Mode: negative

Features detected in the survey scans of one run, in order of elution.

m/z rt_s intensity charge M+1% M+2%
184.885 555 1.1e1 - - -
245.810 555 4.1e0 - - -
240.860 556 1.2e1 - - -
305.792 556 1.0e1 - - -
190.884 556 7.7e0 - - -
248.937 557 1.2e1 - - -
125.901 557 5.1e0 - - -
300.791 558 7.1e0 - - -
296.783 558 4.1e0 - - -
221.152 559 1.6e1 - - -
140.898 559 1.5e1 - - -
178.842 559 1.2e1 - - -
102.943 559 1.1e1 - - -
146.934 559 1.1e1 - - -
145.899 560 1.0e1 - - -
368.972 560 8.4e0 - - -
189.849 560 5.1e0 - - -
117.925 561 2.0e1 - - -
202.901 561 1.3e1 - - -
305.780 561 7.0e0 - - -
202.891 563 1.3e1 - - -
307.788 563 8.1e0 - - -
248.932 566 1.2e1 - - -
100.931 567 1.8e1 - - -
134.893 567 1.0e1 - - -
112.984 568 1.0e1 - - -
168.989 568 7.1e0 - - -
246.812 568 4.1e0 - - -
143.899 569 1.7e1 - - -
190.888 569 1.4e1 - - -
223.825 569 3.0e0 - - -
174.861 570 1.7e1 - - -
184.888 570 8.1e0 - - -
142.894 572 1.7e1 - - -
117.928 573 2.2e1 - - -
164.894 574 3.0e1 - - -
140.898 574 1.6e1 - - -
259.814 574 9.7e0 - - -
103.922 574 8.1e0 - - -
318.761 574 6.1e0 - - -
100.936 575 1.6e1 - - -
202.888 575 9.1e0 - - -
320.771 575 6.2e0 - - -
302.778 576 1.3e1 - - -
262.817 576 1.1e1 - - -
187.889 576 6.1e0 - - -
316.869 576 5.1e0 - - -
102.938 577 1.3e1 - - -
220.829 577 3.0e0 - - -
156.891 579 2.9e1 - - -
201.888 579 1.0e1 - - -
163.892 579 9.1e0 - - -
214.827 579 4.1e0 - - -
307.786 580 8.1e0 - - -
246.854 582 1.3e1 - - -
101.935 582 5.1e0 - - -
401.798 583 9.1e0 - - -
154.943 583 6.1e0 - - -
145.899 584 1.1e1 - - -
324.751 587 4.1e0 - - -
167.970 588 5.1e0 - - -
144.894 589 2.1e1 - - -
250.938 589 1.2e1 - - -
192.886 589 7.1e0 - - -
247.935 589 4.1e0 - - -
145.896 590 9.9e0 - - -
248.934 590 9.5e0 - - -
198.896 590 6.1e0 - - -
264.818 590 6.1e0 - - -
178.848 592 1.3e1 - - -
302.788 592 6.0e0 - - -
200.887 593 3.0e1 - - -
258.818 593 8.1e0 - - -
161.893 594 2.7e1 - - -
117.928 594 1.6e1 - - -
174.900 594 3.0e0 - - -
117.925 595 1.7e1 - - -
164.891 596 2.7e1 - - -
102.946 596 1.3e1 - - -
134.892 596 1.2e1 - - -
246.858 596 1.0e1 - - -
174.863 597 1.9e1 - - -
176.851 597 1.6e1 - - -
137.006 597 1.3e1 - - -
202.890 597 1.3e1 - - -
118.926 597 1.1e1 - - -
137.010 598 1.3e1 - - -
184.889 598 6.1e0 - - -
125.927 599 4.1e0 - - -
306.787 600 1.1e1 - - -
148.897 601 1.0e1 - - -
112.984 601 9.1e0 - - -
154.949 601 7.1e0 - - -
103.921 601 5.1e0 - - -
101.964 602 7.5e0 - - -
112.987 602 6.1e0 - - -
189.885 603 7.1e0 - - -
167.881 603 5.1e0 - - -
246.858 606 1.4e1 - - -
401.820 606 6.1e0 - - -
156.894 608 3.0e1 - - -
134.896 609 6.1e0 - - -
101.968 610 8.1e0 - - -
258.817 610 6.1e0 - - -
161.889 611 2.1e1 - - -
137.010 612 1.2e1 - - -
201.888 612 1.0e1 - - -
167.876 613 6.1e0 - - -
154.949 613 6.1e0 - - -
256.818 614 9.1e0 - - -
145.895 614 7.1e0 - - -
146.933 615 8.3e0 - - -
270.865 615 7.1e0 - - -
368.971 615 4.1e0 - - -
125.931 616 5.1e0 - - -
164.894 617 2.7e1 - - -
304.785 617 8.1e0 - - -
181.898 617 4.1e0 - - -
142.893 619 1.6e1 - - -
270.873 619 1.2e1 - - -
112.984 619 1.1e1 - - -
146.897 620 2.8e1 - - -
174.862 620 1.8e1 - - -
105.925 621 3.0e0 - - -
302.779 622 7.9e0 - - -
134.894 623 1.6e1 - - -
117.929 623 1.5e1 - - -
188.886 623 8.0e0 - - -
401.799 623 6.1e0 - - -
148.901 624 1.0e1 - - -
102.933 625 9.1e0 - - -
161.892 626 2.7e1 - - -
104.930 626 8.1e0 - - -
246.863 626 6.0e0 - - -
117.925 627 1.4e1 - - -
167.973 627 6.1e0 - - -
172.864 628 6.9e0 - - -
181.893 630 3.5e0 - - -
176.847 631 1.9e1 - - -
144.889 633 2.7e1 - - -
102.950 633 1.0e1 - - -
171.878 633 3.0e0 - - -
158.891 635 2.8e1 - - -
101.967 635 9.6e0 - - -
125.927 635 6.1e0 - - -
243.852 635 5.9e0 - - -
262.810 636 1.2e1 - - -
118.926 636 1.2e1 - - -
143.899 637 1.6e1 - - -
137.005 638 1.3e1 - - -
114.936 639 8.1e0 - - -
246.855 639 7.1e0 - - -
136.888 640 6.1e0 - - -
100.931 641 2.2e1 - - -
178.841 641 9.1e0 - - -
145.895 642 1.0e1 - - -
102.936 643 1.6e1 - - -
134.891 643 1.4e1 - - -
202.891 643 1.3e1 - - -
101.938 645 6.4e0 - - -
272.791 645 5.1e0 - - -
102.964 646 8.5e0 - - -
125.927 646 6.1e0 - - -
114.932 646 6.1e0 - - -
240.865 647 1.0e1 - - -
101.967 647 8.1e0 - - -
112.987 648 1.1e1 - - -
339.197 648 7.1e0 - - -
344.863 648 5.1e0 - - -
164.893 649 2.8e1 - - -
167.877 649 6.8e0 - - -
154.947 649 3.0e0 - - -
144.891 650 1.9e1 - - -
156.896 651 2.4e1 - - -
240.857 651 1.1e1 - - -
202.886 651 8.1e0 - - -
140.898 652 2.1e1 - - -
136.896 653 7.1e0 - - -
181.895 653 4.1e0 - - -
137.008 655 1.2e1 - - -
178.845 656 1.6e1 - - -
101.970 656 5.7e0 - - -
146.897 657 2.3e1 - - -
134.895 658 1.3e1 - - -
188.887 658 5.1e0 - - -
201.890 659 9.2e0 - - -
117.928 660 2.3e1 - - -
112.984 660 1.0e1 - - -
180.846 661 8.5e0 - - -
187.890 661 4.1e0 - - -
246.938 662 7.1e0 - - -
161.889 663 2.0e1 - - -
137.011 663 1.2e1 - - -
201.895 663 7.3e0 - - -
423.253 664 8.1e0 - - -
103.923 664 6.1e0 - - -
246.853 665 9.1e0 - - -
265.146 667 1.2e1 - - -
201.886 667 1.1e1 - - -
156.895 669 2.0e1 - - -
